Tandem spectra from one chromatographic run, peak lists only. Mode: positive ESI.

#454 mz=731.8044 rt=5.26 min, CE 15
m/z: 388.180 rel_int: 18; m/z: 482.663 rel_int: 18; m/z: 659.612 rel_int: 18; m/z: 675.280 rel_int: 18; m/z: 687.288 rel_int: 18; m/z: 708.665 rel_int: 19; m/z: 723.280 rel_int: 21; m/z: 723.300 rel_int: 19; m/z: 723.791 rel_int: 55; m/z: 731.800 rel_int: 100

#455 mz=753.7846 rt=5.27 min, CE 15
m/z: 396.195 rel_int: 9; m/z: 494.926 rel_int: 10; m/z: 555.194 rel_int: 8; m/z: 569.728 rel_int: 9; m/z: 590.300 rel_int: 8; m/z: 667.754 rel_int: 8; m/z: 744.776 rel_int: 9; m/z: 745.267 rel_int: 9; m/z: 745.324 rel_int: 8; m/z: 753.782 rel_int: 100

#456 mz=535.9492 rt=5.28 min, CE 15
m/z: 129.102 rel_int: 100; m/z: 136.077 rel_int: 57; m/z: 184.114 rel_int: 28; m/z: 437.122 rel_int: 29; m/z: 457.260 rel_int: 41; m/z: 461.223 rel_int: 44; m/z: 489.589 rel_int: 27; m/z: 494.288 rel_int: 30; m/z: 514.999 rel_int: 30; m/z: 518.615 rel_int: 27

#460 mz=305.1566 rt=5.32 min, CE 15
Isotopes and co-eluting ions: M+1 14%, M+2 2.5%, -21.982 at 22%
m/z: 108.042 rel_int: 1; m/z: 116.047 rel_int: 1; m/z: 185.034 rel_int: 1; m/z: 200.120 rel_int: 1; m/z: 207.878 rel_int: 1; m/z: 209.872 rel_int: 1; m/z: 215.112 rel_int: 1; m/z: 240.007 rel_int: 1; m/z: 255.152 rel_int: 1; m/z: 305.157 rel_int: 100

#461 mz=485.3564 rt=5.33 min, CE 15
m/z: 104.053 rel_int: 100; m/z: 137.072 rel_int: 67; m/z: 185.074 rel_int: 79; m/z: 240.136 rel_int: 89; m/z: 268.138 rel_int: 72; m/z: 299.129 rel_int: 70; m/z: 337.285 rel_int: 72; m/z: 344.121 rel_int: 80; m/z: 346.073 rel_int: 76; m/z: 485.360 rel_int: 73

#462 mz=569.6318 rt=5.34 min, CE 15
m/z: 234.145 rel_int: 28; m/z: 242.186 rel_int: 28; m/z: 295.091 rel_int: 32; m/z: 313.162 rel_int: 30; m/z: 327.162 rel_int: 29; m/z: 327.683 rel_int: 32; m/z: 411.230 rel_int: 30; m/z: 533.205 rel_int: 30; m/z: 554.122 rel_int: 28; m/z: 569.624 rel_int: 100

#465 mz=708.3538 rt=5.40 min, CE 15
m/z: 120.922 rel_int: 70; m/z: 174.012 rel_int: 49; m/z: 187.143 rel_int: 50; m/z: 217.088 rel_int: 70; m/z: 520.763 rel_int: 50; m/z: 607.578 rel_int: 65; m/z: 662.836 rel_int: 54; m/z: 681.761 rel_int: 68; m/z: 699.512 rel_int: 100; m/z: 708.350 rel_int: 97

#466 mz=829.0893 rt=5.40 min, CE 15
m/z: 129.104 rel_int: 16; m/z: 142.949 rel_int: 21; m/z: 483.056 rel_int: 19; m/z: 669.940 rel_int: 13; m/z: 740.598 rel_int: 16; m/z: 772.773 rel_int: 16; m/z: 788.742 rel_int: 14; m/z: 801.893 rel_int: 15; m/z: 813.336 rel_int: 18; m/z: 829.098 rel_int: 100

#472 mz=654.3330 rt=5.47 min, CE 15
m/z: 110.072 rel_int: 31; m/z: 129.102 rel_int: 100; m/z: 405.160 rel_int: 31; m/z: 480.244 rel_int: 33; m/z: 517.228 rel_int: 28; m/z: 571.307 rel_int: 29; m/z: 581.833 rel_int: 33; m/z: 622.748 rel_int: 27; m/z: 631.837 rel_int: 29; m/z: 654.342 rel_int: 68

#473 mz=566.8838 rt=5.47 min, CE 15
m/z: 127.085 rel_int: 38; m/z: 129.102 rel_int: 100; m/z: 205.096 rel_int: 31; m/z: 295.087 rel_int: 46; m/z: 348.417 rel_int: 35; m/z: 435.730 rel_int: 36; m/z: 455.232 rel_int: 44; m/z: 494.202 rel_int: 33; m/z: 508.208 rel_int: 35; m/z: 554.540 rel_int: 49

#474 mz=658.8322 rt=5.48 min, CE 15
m/z: 275.788 rel_int: 32; m/z: 393.167 rel_int: 43; m/z: 429.221 rel_int: 32; m/z: 546.251 rel_int: 36; m/z: 563.207 rel_int: 100; m/z: 593.304 rel_int: 33; m/z: 608.217 rel_int: 39; m/z: 643.169 rel_int: 46; m/z: 643.975 rel_int: 44; m/z: 658.834 rel_int: 37

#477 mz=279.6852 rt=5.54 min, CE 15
m/z: 119.036 rel_int: 9; m/z: 128.060 rel_int: 8; m/z: 136.061 rel_int: 23; m/z: 171.036 rel_int: 12; m/z: 173.052 rel_int: 12; m/z: 183.034 rel_int: 7; m/z: 184.039 rel_int: 10; m/z: 201.046 rel_int: 100; m/z: 202.049 rel_int: 25; m/z: 206.152 rel_int: 18

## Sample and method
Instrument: Waters SYNAPT G2-S
